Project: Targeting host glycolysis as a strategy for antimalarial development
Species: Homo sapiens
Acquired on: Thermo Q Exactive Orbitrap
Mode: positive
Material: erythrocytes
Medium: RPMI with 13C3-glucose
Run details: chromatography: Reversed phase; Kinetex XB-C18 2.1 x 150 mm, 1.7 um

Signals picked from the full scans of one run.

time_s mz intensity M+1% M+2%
3 74.061 9.2e6 - -
9 100.076 1.0e7 - -
11 131.118 9.2e6 - -
13 79.022 8.5e7 - -
13 74.061 1.1e7 - -
16 81.018 4.0e6 - -
19 79.022 8.2e7 - -
22 79.022 8.7e7 - -
22 74.061 1.1e7 - -
22 100.076 9.6e6 - -
25 81.018 4.1e6 - -
29 81.018 3.6e6 - -
30 74.061 1.2e7 - -
34 79.024 6.0e5 - -
39 74.061 1.2e7 - -
39 100.076 1.0e7 - -
39 81.018 3.8e6 - -
41 79.024 5.2e5 - -
45 79.022 7.0e7 - -
50 81.018 3.3e6 - -
51 79.022 6.9e7 - -
55 74.061 1.2e7 - -
55 100.076 1.0e7 - -
56 82.538 1.6e7 - -
56 159.017 1.2e6 16 60
56 214.981 8.4e5 - -
57 131.118 8.8e6 - -
57 110.009 6.3e6 4 16
57 141.007 2.9e6 13 44
57 117.991 2.5e6 13 50
57 136.001 1.3e6 14 49
57 182.033 5.5e5 - -
57 179.991 3.9e5 - -
58 94.046 7.6e6 - -
58 90.527 1.6e6 - -
58 79.019 1.5e6 - -
58 125.987 1.4e6 - -
58 95.045 1.1e6 - -
58 101.031 9.6e5 - -
58 165.007 7.2e5 - -
58 143.997 6.7e5 - -
58 221.942 6.0e5 24 89
58 244.958 6.0e5 - -
58 145.035 5.9e5 - -
58 203.077 5.6e5 - -
58 167.013 5.6e5 - -
58 246.955 5.5e5 - -
58 188.023 4.9e5 - -
58 84.961 4.9e5 - -
58 128.020 2.0e7 3 14
58 151.035 1.5e7 4 14
58 100.025 7.1e6 2 16
58 105.004 3.0e6 13 14
58 83.537 2.9e6 - -
58 157.084 2.8e6 8 -
58 129.020 2.5e6 8 7
58 152.036 1.7e6 9 6
58 73.533 1.7e6 - -
58 146.030 1.4e6 12 17
58 86.994 1.4e6 13 15
58 101.026 9.4e5 12 -
58 111.010 9.3e5 - -
58 231.971 9.2e5 23 59
58 72.029 6.5e5 - -
58 71.530 5.6e5 - -
58 132.998 4.9e5 - -
58 254.987 4.5e5 - -
58 208.955 4.3e5 - -
58 156.014 4.2e5 - -
58 169.046 3.9e5 - -
59 82.538 1.9e7 1 -
59 123.041 6.9e6 4 14
59 71.030 3.8e6 - -
59 82.015 3.3e6 12 13
59 83.038 2.5e6 - -
59 118.035 1.4e6 14 17
59 83.040 1.3e6 - -
59 141.051 1.1e6 11 14
59 242.000 1.1e6 24 29
59 94.546 9.3e5 - -
59 124.042 7.9e5 - -
59 70.014 7.0e5 - -
59 94.548 5.9e5 - -
59 218.984 5.9e5 - -
59 91.543 4.7e5 - -
59 72.082 3.9e5 - -
59 203.223 8.2e6 11 -
59 146.165 7.1e6 8 -
59 129.139 2.7e6 8 -
59 147.113 1.7e6 7 -
59 133.097 1.4e6 - -
59 112.113 1.2e6 - -
59 215.223 8.8e5 - -
59 130.087 8.5e5 - -
59 96.923 7.7e5 - -
59 80.949 4.1e5 - -
60 112.896 2.3e6 - -
60 114.893 6.7e5 - -
61 122.925 7.3e6 - -
61 102.035 5.8e5 - -
61 204.957 5.3e5 - -
61 99.532 4.1e5 - -
62 272.945 6.2e5 - -
62 236.905 5.4e5 - -
62 88.024 5.2e5 - -
62 232.897 4.3e5 - -
63 101.004 2.4e6 - -
63 264.845 1.7e6 - -
63 320.866 1.2e6 14 33
63 288.918 1.2e6 13 21
63 304.892 1.2e6 14 26
63 248.871 9.2e5 - -
63 266.842 8.5e5 - -
63 440.868 6.6e5 - -
63 122.058 6.2e5 - -
63 372.880 5.7e5 - -
63 456.842 5.3e5 - -
63 356.906 5.0e5 - -
63 424.893 4.5e5 - -
63 250.868 4.2e5 - -
63 388.854 4.2e5 - -
63 301.141 6.7e5 19 -
64 173.058 1.7e6 - -
64 287.162 1.5e6 13 5
64 239.162 1.3e6 - -
64 514.876 4.8e5 - -
64 233.079 4.2e5 - -
65 90.977 3.8e6 - -
65 226.952 2.9e6 - -
65 189.160 2.7e6 10 -
65 158.964 1.3e6 - -
65 446.888 9.8e5 - -
65 598.837 6.6e5 - -
65 177.061 4.7e5 - -
65 242.926 1.0e7 4 7
65 494.810 4.0e6 7 28
65 478.836 3.9e6 6 22
65 394.874 3.3e6 6 15
65 462.862 2.5e6 7 15
65 326.887 2.3e6 - -
65 562.797 2.2e6 8 29
65 546.823 2.0e6 9 21
65 630.785 1.5e6 11 32
65 578.771 1.5e6 9 38
65 646.758 1.4e6 12 41
65 378.900 1.4e6 - -
65 614.811 1.3e6 9 22
65 714.746 1.2e6 17 37
65 530.849 1.2e6 8 14
65 698.772 1.1e6 15 32
65 782.733 9.5e5 16 35
65 730.720 8.5e5 16 47
65 662.732 8.3e5 - -
65 310.913 8.3e5 - -
65 766.759 8.2e5 - -
65 798.707 7.9e5 24 48
65 682.798 7.7e5 13 27
65 594.745 6.6e5 - -
65 193.035 6.1e5 - -
65 850.721 6.0e5 - -
65 866.694 5.3e5 - -
65 750.785 5.0e5 - -
65 814.681 4.7e5 - -
65 834.747 4.6e5 - -
65 209.009 4.3e5 - -
65 746.694 4.1e5 - -
65 666.824 3.9e5 - -
66 122.925 3.6e7 1 16
66 274.873 2.0e7 3 22
66 258.899 1.6e7 3 14
66 290.847 7.0e6 4 28
66 190.912 6.8e6 - -
66 206.886 5.7e6 2 23
66 410.848 4.7e6 5 21
66 426.822 3.6e6 5 28
66 106.951 3.1e6 - -
66 342.861 3.0e6 5 23
66 174.938 2.4e6 - -
66 510.784 2.2e6 7 41
66 358.835 1.9e6 - -
66 442.796 1.3e6 - -
66 235.057 1.1e6 - -
66 192.910 1.0e6 - -
66 526.758 7.3e5 - -
66 251.031 6.7e5 - -
66 360.833 6.1e5 - -
66 444.794 4.8e5 - -
66 86.909 4.7e5 - -
66 219.083 4.2e5 - -
67 466.967 3.2e6 - -
67 534.954 2.2e6 - -
67 518.980 2.1e6 - -
67 602.941 1.8e6 - -
67 236.080 1.6e6 9 -
67 670.929 1.5e6 - -
67 686.903 1.3e6 - -
67 586.968 1.3e6 - -
67 503.006 1.3e6 - -
67 618.916 1.3e6 - -
67 317.115 1.2e6 19 -
67 213.075 1.1e6 - -
67 84.912 1.0e6 - -
67 550.928 1.0e6 - -
67 357.250 8.3e5 - -
67 452.990 8.1e5 - -
67 197.101 7.7e5 - -
67 255.136 7.7e5 - -
67 419.045 7.6e5 - -
67 570.994 5.5e5 - -
67 770.864 5.4e5 - -
67 116.978 4.1e5 - -
67 299.044 4.7e7 8 9
67 315.018 4.3e7 9 17
67 283.070 1.3e7 8 4
67 383.005 8.0e6 - -
67 367.031 5.8e6 - -
67 450.993 5.1e6 - -
67 398.979 4.7e6 - -
67 435.019 2.9e6 - -
67 157.084 2.7e6 - -
67 351.057 2.0e6 - -
67 643.086 1.5e6 - -
67 385.003 1.3e6 - -
67 400.977 1.1e6 - -
67 200.068 1.0e6 - -
67 659.060 9.4e5 - -
67 90.056 6.4e5 - -
67 302.115 4.9e5 - -
68 277.062 3.1e8 8 9
68 261.088 1.6e8 8 4
68 175.119 1.5e7 7 -
68 104.108 1.3e7 5 -
68 575.099 5.8e6 - -
68 591.073 3.9e6 - -
68 559.125 3.9e6 18 -
68 537.143 3.8e6 18 16
68 521.169 2.2e6 20 -
68 553.117 2.2e6 - -
68 775.241 1.8e6 33 -
68 797.223 1.7e6 - -
68 835.179 1.6e6 - -
68 156.077 1.4e6 - -
68 179.129 1.4e6 15 -
68 759.268 1.4e6 30 -
68 577.096 1.4e6 - -
68 813.196 1.1e6 - -
68 543.151 1.0e6 - -
68 281.056 1.0e6 - -
68 207.014 8.2e5 - -
68 69.265 6.4e5 - -
68 781.250 6.0e5 - -
68 222.988 5.2e5 - -
68 184.095 4.9e5 - -
68 555.114 4.6e5 - -
68 198.124 4.4e5 - -
69 239.106 8.6e8 8 4
69 477.205 1.5e8 19 8
69 515.161 1.9e7 20 15
69 162.113 1.7e7 7 -
69 499.187 1.3e7 19 9
69 715.303 1.1e7 30 14
69 146.118 7.9e6 8 -
69 737.285 6.6e6 32 14
69 240.104 5.0e6 - -
69 753.259 3.2e6 30 29
69 170.033 2.4e6 - -
69 413.218 1.6e6 - -
69 292.017 1.1e6 - -
69 99.093 1.0e6 - -
69 371.196 7.7e5 - -
69 185.129 5.7e5 - -
69 791.214 5.3e5 - -
69 297.021 5.2e5 - -
69 369.217 5.1e5 - -
69 768.215 5.1e5 45 -
69 157.134 4.7e5 - -
69 394.175 4.1e5 - -
69 147.076 8.6e7 7 1
69 385.175 3.3e7 14 4
69 90.056 1.1e7 - -
69 169.058 3.4e6 - -
69 185.032 3.1e6 - -
69 76.040 2.9e6 - -
69 83.061 1.5e6 - -
69 158.961 1.4e6 - -
69 407.157 1.3e6 - -
69 154.059 1.2e6 - -
69 242.642 1.2e6 27 -
69 88.040 1.0e6 - -
69 136.048 7.6e5 - -
69 99.513 6.9e5 - -
69 214.141 6.5e5 - -
69 151.048 6.5e5 - -
69 221.095 4.6e5 - -
69 148.977 4.5e5 - -
69 734.276 4.1e5 - -
70 132.077 2.6e8 0 -
70 130.050 7.1e7 6 -
70 133.080 1.2e7 10 -
70 120.066 1.1e7 5 -
70 129.066 9.8e6 6 -
70 84.045 9.3e6 4 -
70 133.061 9.2e6 4 -
70 258.110 7.8e6 10 -
70 370.176 6.9e6 14 -
70 106.050 6.5e6 - -
70 176.103 5.1e6 - -
70 159.077 4.0e6 - -
70 371.159 3.4e6 14 -
70 102.056 3.1e6 - -
70 114.067 2.9e6 - -
70 133.074 2.7e6 - -
70 370.164 2.5e6 - -
70 101.072 2.3e6 - -
70 296.066 1.2e6 - -
70 86.061 1.2e6 - -
70 414.202 1.2e6 - -
70 87.056 1.1e6 - -
70 230.114 1.0e6 - -
70 280.092 9.9e5 - -
70 152.038 9.8e5 - -
70 184.090 9.7e5 - -
70 148.074 8.1e5 - -
70 358.164 6.7e5 - -
70 344.149 6.2e5 - -
70 392.157 5.8e5 - -
70 155.043 5.5e5 - -
70 113.071 4.7e5 - -
70 186.956 4.2e5 - -
70 115.051 3.9e5 - -
70 79.022 3.8e7 - -
70 206.063 3.8e7 4 -
70 203.053 3.4e7 7 -
70 156.042 1.0e7 - -
70 222.037 1.0e7 - -
70 219.027 9.5e6 - -
70 140.068 7.3e6 4 -
70 444.161 2.3e6 - -
70 138.055 1.8e6 - -
70 184.073 1.7e6 - -
70 249.156 1.6e6 - -
70 441.152 1.6e6 - -
70 126.022 1.5e6 - -
70 104.071 8.7e5 - -
70 257.147 8.1e5 - -
70 224.035 7.6e5 - -
70 323.145 6.2e5 - -
70 191.103 5.9e5 - -
70 148.004 5.8e5 - -
70 166.053 5.3e5 - -
70 85.077 4.3e5 - -
70 173.129 4.1e5 - -
71 118.087 1.6e8 6 1
71 386.126 3.3e6 - -
71 160.097 2.4e6 - -
71 320.598 2.0e6 - -
71 389.136 1.9e6 - -
71 417.056 1.7e6 - -
71 383.116 1.6e6 - -
71 146.081 1.1e6 - -
71 291.581 9.6e5 - -
71 322.104 9.5e5 - -
71 420.066 9.5e5 - -
71 296.010 9.4e5 - -
71 294.003 8.8e5 - -
71 328.123 8.0e5 - -
71 302.072 7.3e5 - -
71 201.549 6.5e5 - -
71 119.084 6.4e5 - -
71 300.567 5.4e5 - -
71 328.585 5.2e5 - -
71 86.033 5.2e5 - -
71 263.073 4.8e5 - -
71 328.079 4.7e5 - -
71 230.567 4.4e5 - -
71 109.102 4.0e5 - -
72 116.071 8.3e7 5 -
72 131.118 1.0e7 6 -
72 74.061 8.9e6 4 -
72 70.066 6.0e6 - -
72 138.055 4.7e6 - -
72 149.023 2.8e6 11 -
72 530.116 2.6e6 - -
72 354.169 2.2e6 - -
72 113.108 1.9e6 - -
72 198.097 1.8e6 - -
72 201.107 1.6e6 - -
72 85.029 1.6e6 - -
72 122.027 1.5e6 - -
72 293.086 1.4e6 - -
72 533.125 1.2e6 - -
72 475.091 1.2e6 - -
72 297.013 1.1e6 - -
72 319.093 9.9e5 - -
72 299.020 9.6e5 - -
72 295.026 9.5e5 - -
72 145.050 8.7e5 - -
72 414.046 8.5e5 - -
72 111.117 7.4e5 - -
72 114.055 7.3e5 - -
